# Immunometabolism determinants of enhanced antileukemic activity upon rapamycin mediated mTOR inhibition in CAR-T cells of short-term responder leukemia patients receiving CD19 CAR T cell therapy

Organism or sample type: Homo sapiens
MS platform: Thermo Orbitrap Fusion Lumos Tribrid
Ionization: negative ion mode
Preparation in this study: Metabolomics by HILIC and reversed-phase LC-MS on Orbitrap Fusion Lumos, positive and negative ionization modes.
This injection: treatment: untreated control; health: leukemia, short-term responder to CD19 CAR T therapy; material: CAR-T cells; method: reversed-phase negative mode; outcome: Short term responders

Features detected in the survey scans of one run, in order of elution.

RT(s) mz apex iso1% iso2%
106 564.0902 1.0e5 - -
106 595.0200 7.5e4 - -
106 373.0857 7.5e4 - -
106 253.0036 4.9e5 7 31
106 349.9888 4.0e5 23 -
106 319.9100 3.5e5 - -
106 239.9434 1.8e5 - -
106 543.0923 1.6e5 - -
106 542.1082 1.4e5 - -
106 558.1029 1.2e5 - -
106 414.9295 1.2e5 - -
106 284.9409 1.2e5 - -
106 355.8868 1.1e5 - -
106 357.8839 1.0e5 - -
106 490.8562 6.7e4 - -
107 112.0152 6.0e5 - -
107 177.0344 5.0e5 - -
107 263.0323 4.3e5 - -
107 315.0041 4.0e5 - -
107 487.9727 3.8e5 20 -
107 541.9857 3.7e5 28 -
107 393.8872 3.2e5 - -
107 165.9873 3.1e5 - -
107 563.9674 2.9e5 25 -
107 684.0249 2.7e5 27 -
107 518.9021 2.6e5 - -
107 151.0552 2.5e5 - -
107 631.1135 2.4e5 - -
107 566.0512 2.0e5 - -
107 103.9203 2.0e5 - -
107 289.9676 2.0e5 - -
107 196.0436 2.0e5 - -
107 265.9670 1.8e5 - -
107 640.0614 1.7e5 40 -
107 400.0189 1.6e5 - -
107 565.9158 1.6e5 - -
107 133.0446 1.5e5 - -
107 533.0379 1.3e5 - -
107 449.0127 1.2e5 - -
107 463.9954 1.2e5 - -
107 534.9864 1.1e5 - -
107 151.9636 1.0e5 - -
107 519.0810 9.6e4 - -
107 587.8978 8.8e4 - -
107 104.9282 8.6e4 - -
107 207.9537 8.5e4 - -
107 429.0545 8.3e4 - -
107 106.9438 8.3e4 - -
107 307.0225 7.3e4 - -
107 643.0694 7.0e4 - -
108 456.0094 6.0e5 19 -
108 496.9203 5.7e5 30 8
108 217.0268 5.5e5 10 -
108 435.0142 4.7e5 17 -
108 291.9668 4.0e5 - -
108 662.0433 3.9e5 36 11
108 442.0137 3.8e5 15 -
108 409.0543 3.7e5 17 -
108 443.0027 3.6e5 - -
108 447.0171 3.3e5 - -
108 256.9722 3.3e5 - -
108 176.0282 2.9e5 - -
108 543.9341 2.7e5 30 18
108 412.0732 2.4e5 - -
108 513.0043 2.4e5 20 -
108 692.9728 2.4e5 47 -
108 594.8978 2.2e5 25 -
108 132.0383 2.2e5 - -
108 144.9902 2.0e5 - -
108 189.9805 2.0e5 19 -
108 292.9559 1.9e5 - -
108 532.8970 1.6e5 35 -
108 468.9990 1.6e5 - -
108 292.0130 1.6e5 - -
108 159.9768 1.4e5 - -
108 470.4648 1.2e5 52 -
108 585.9496 1.1e5 - -
108 481.9636 1.1e5 - -
108 186.9857 1.1e5 - -
108 295.9665 1.1e5 - -
108 187.9729 9.9e4 - -
108 440.0145 9.4e4 - -
108 464.9841 9.3e4 - -
108 239.0094 8.5e4 - -
108 322.9249 8.0e4 - -
108 494.9249 7.8e4 - -
108 616.8794 7.6e4 - -
108 706.0055 7.1e4 - -
108 203.9665 6.5e5 - -
108 316.9522 5.7e5 13 17
108 439.9839 5.1e5 16 -
108 249.9721 4.9e5 8 -
108 247.9565 3.5e5 15 -
108 111.0089 2.4e5 - -
108 330.9726 2.1e5 - -
108 122.8942 1.8e5 - -
108 499.9284 1.3e5 - -
108 161.9925 1.2e5 - -
108 461.9659 1.2e5 - -
108 714.9542 1.2e5 59 -
108 281.9377 1.1e5 - -
108 204.9744 1.1e5 - -
108 278.9974 1.1e5 - -
108 184.9550 9.6e4 - -
108 487.9256 7.8e4 - -
108 248.9644 7.5e4 - -
109 285.0143 3.1e5 - -
109 456.9959 1.7e5 19 -
109 457.0434 1.4e5 - -
109 383.8585 1.2e5 - -
109 286.9408 9.4e4 - -
109 554.8786 8.7e4 36 -
109 429.0435 8.0e4 - -
109 422.0013 8.0e4 - -
109 336.9386 7.7e4 - -
109 337.9520 6.9e4 - -
109 401.8951 6.8e4 - -
109 277.9674 1.6e5 - -
109 367.9154 1.4e5 - -
109 271.9541 1.2e5 - -
109 193.9829 9.5e4 - -
109 279.9080 8.3e4 - -
109 351.9206 7.3e4 - -
109 428.8558 7.2e4 - -
110 289.9369 2.7e5 - -
110 438.8847 2.4e5 - -
110 350.9047 9.6e4 - -
110 356.9448 7.0e4 - -
111 427.0158 9.7e4 32 -
111 114.9894 5.8e5 - -
111 151.0262 1.4e5 - -
111 506.8716 1.1e5 - -
112 112.9783 2.5e5 - -
113 361.9495 6.2e5 10 -
113 112.9925 5.6e5 - -
113 331.0199 2.3e5 - -
113 353.0019 8.2e4 - -
113 210.9625 1.7e5 - -
113 309.8797 9.4e4 - -
113 213.9111 6.9e4 - -
114 478.9224 4.6e5 9 -
114 505.8801 1.3e5 - -
114 212.9108 6.6e5 - -
114 343.9061 2.9e5 - -
114 275.9185 2.4e5 - -
114 154.9738 1.9e5 - -
114 683.8434 1.4e5 - -
114 468.1295 1.1e5 - -
114 316.8745 9.7e4 - -
114 401.9025 7.1e4 - -
114 377.8670 7.1e4 - -
115 303.9136 4.3e5 7 -
115 371.9010 2.9e5 - -
115 396.8912 2.1e5 - -
115 333.8386 1.4e5 - -
115 547.8683 1.3e5 - -
115 532.8659 1.1e5 - -
115 398.8866 9.0e4 - -
115 409.8982 8.7e4 - -
115 326.9033 8.5e4 - -
115 427.8643 8.3e4 - -
115 536.8787 7.8e4 - -
115 260.9162 7.1e4 - -
115 489.8710 7.1e4 - -
115 711.8384 7.0e4 - -
115 265.8899 6.7e4 - -
115 538.8735 5.8e5 16 8
115 180.9732 2.8e5 - -
115 382.9402 2.4e5 - -
115 152.9781 2.3e5 - -
115 692.7908 2.1e5 - -
115 828.7658 2.1e5 22 -
115 394.8905 2.0e5 - -
115 674.8483 1.7e5 - -
115 624.8036 9.0e4 - -
115 334.9114 8.5e4 - -
115 400.9038 8.0e4 - -
116 309.9012 5.9e5 - -
116 575.8633 4.8e5 13 -
116 112.9940 3.3e5 - -
116 361.8723 2.7e5 16 28
116 520.9104 1.8e5 - -
116 362.9409 1.7e5 18 -
116 355.8376 1.5e5 - -
116 410.9352 1.4e5 - -
116 258.9158 1.3e5 - -
116 266.9237 1.3e5 - -
116 349.8481 1.1e5 - -
116 760.7783 8.1e4 - -
116 498.9159 7.2e4 - -
117 333.8774 2.6e5 - -
117 285.8530 1.6e5 - -
117 565.8345 1.3e5 - -
117 378.9185 1.1e5 - -
117 293.8849 1.0e5 - -
117 335.8742 8.4e4 - -
117 519.9093 7.6e4 - -
117 405.8950 7.6e4 - -
117 238.8583 7.5e4 - -
117 277.8212 3.8e5 - -
